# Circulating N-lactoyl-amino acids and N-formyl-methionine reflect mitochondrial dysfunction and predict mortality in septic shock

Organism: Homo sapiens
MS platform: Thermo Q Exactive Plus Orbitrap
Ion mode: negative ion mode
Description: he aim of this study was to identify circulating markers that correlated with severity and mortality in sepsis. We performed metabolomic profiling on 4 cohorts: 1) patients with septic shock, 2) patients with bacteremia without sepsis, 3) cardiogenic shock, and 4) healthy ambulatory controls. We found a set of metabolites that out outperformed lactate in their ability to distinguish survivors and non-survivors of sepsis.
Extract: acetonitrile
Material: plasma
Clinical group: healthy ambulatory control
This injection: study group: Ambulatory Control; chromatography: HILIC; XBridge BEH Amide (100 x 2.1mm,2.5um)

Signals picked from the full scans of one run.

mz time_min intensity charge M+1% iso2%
530.310 2.60 3.6e4 - - -
204.913 2.60 3.5e4 - - -
201.077 2.60 3.3e4 - - -
168.067 2.60 3.1e4 - - -
180.067 2.60 3.0e4 - - -
190.051 2.60 2.9e4 - - -
503.322 2.60 2.9e4 - - -
99.926 2.60 2.9e4 - - -
214.145 2.60 2.9e4 - - -
149.028 2.62 3.8e5 1 9 -
90.021 2.62 1.3e5 - - -
114.056 2.62 7.3e4 - - -
180.034 2.62 6.5e4 - - -
281.051 2.62 6.0e4 - - -
79.957 2.62 5.6e4 - - -
219.050 2.62 4.9e4 - - -
197.093 2.62 4.5e4 - - -
188.939 2.62 3.8e4 - - -
185.082 2.62 3.5e4 - - -
215.032 2.62 3.3e4 - - -
141.056 2.62 3.2e4 - - -
216.124 2.62 3.2e4 - - -
164.035 2.62 2.8e4 - - -
198.065 2.64 1.5e5 - - -
92.023 2.64 1.3e5 - - -
161.056 2.64 1.2e5 - - -
116.063 2.64 7.8e4 - - -
287.072 2.64 5.5e4 - - -
167.035 2.64 5.2e4 - - -
142.996 2.64 5.2e4 - - -
186.114 2.64 4.0e4 - - -
430.104 2.64 3.9e4 - - -
187.061 2.64 3.8e4 - - -
500.295 2.64 3.3e4 - - -
123.045 2.64 3.2e4 - - -
179.035 2.64 3.1e4 - - -
232.146 2.64 3.1e4 - - -
131.035 2.66 1.9e5 - - -
137.036 2.66 1.1e5 - - -
158.046 2.66 9.4e4 - - -
